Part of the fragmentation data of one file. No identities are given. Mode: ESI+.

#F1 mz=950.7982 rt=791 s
mz_array = [88.1123,235.0843,358.2290,630.5822,864.6199]
intensity_array = [100.0,3.4,3.6,4.2,4.5]

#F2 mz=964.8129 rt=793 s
mz_array = [102.1280,119.1379,608.7520,836.7330]
intensity_array = [100.0,7.7,11.0,11.6]

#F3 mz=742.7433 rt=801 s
mz_array = [70.0808,99.9766,212.7693,282.9007,426.8314,510.7652,528.7764,546.7904]
intensity_array = [9.9,9.3,8.7,10.8,14.1,37.4,100.0,81.6]

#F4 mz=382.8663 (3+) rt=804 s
mz_array = [91.3669,142.9483,164.9302,244.8966,262.9068,266.8783,284.8889,346.8454,364.8567,382.8647]
intensity_array = [1.2,8.8,65.8,7.2,18.9,40.0,100.0,3.5,4.6,2.1]

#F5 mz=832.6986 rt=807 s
mz_array = [61.0432,79.8958,81.0700,166.0865,206.1174,407.4124,667.0677,832.6881]
intensity_array = [5.8,7.0,15.5,100.0,36.9,7.3,8.1,46.7]

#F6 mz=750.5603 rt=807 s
mz_array = [88.1122,94.0756,187.8710,203.2473,340.2903]
intensity_array = [100.0,1.8,2.1,2.0,1.9]

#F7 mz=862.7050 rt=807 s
mz_array = [88.1121,109.0922,196.0972,280.1600,568.7700,809.3069,862.6971]
intensity_array = [100.0,7.6,51.4,8.2,31.9,11.8,17.4]

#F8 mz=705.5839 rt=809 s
mz_array = [59.0497,111.0924,227.0184,239.8072,480.9005,705.5836]
intensity_array = [1.1,1.0,1.2,1.1,1.2,100.0]

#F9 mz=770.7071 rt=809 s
mz_array = [59.0496,69.9515,88.1122,123.9979,165.9693,301.0887,421.4943,435.3261,556.7401,613.5935]
intensity_array = [1.6,1.5,100.0,1.6,1.7,1.4,1.7,1.6,1.7,1.6]

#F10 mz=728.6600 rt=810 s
mz_array = [94.1081,109.0218,170.1953,202.1389,215.2382,283.0323,540.2964]
intensity_array = [68.3,71.4,80.3,73.7,100.0,98.6,94.7]

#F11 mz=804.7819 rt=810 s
mz_array = [266.2851,359.8357,362.2502,522.5231,540.5377]
intensity_array = [12.0,10.7,9.4,100.0,19.0]

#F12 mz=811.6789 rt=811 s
mz_array = [811.6776]
intensity_array = [100.0]

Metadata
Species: Homo sapiens
MS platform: Thermo Q Exactive Orbitrap
Method: positive polarity, reversed-phase C18
Extract: butanol-methanol (1:1)
Material: LNCaP AI cells
Strain: LNCaP AI
Sample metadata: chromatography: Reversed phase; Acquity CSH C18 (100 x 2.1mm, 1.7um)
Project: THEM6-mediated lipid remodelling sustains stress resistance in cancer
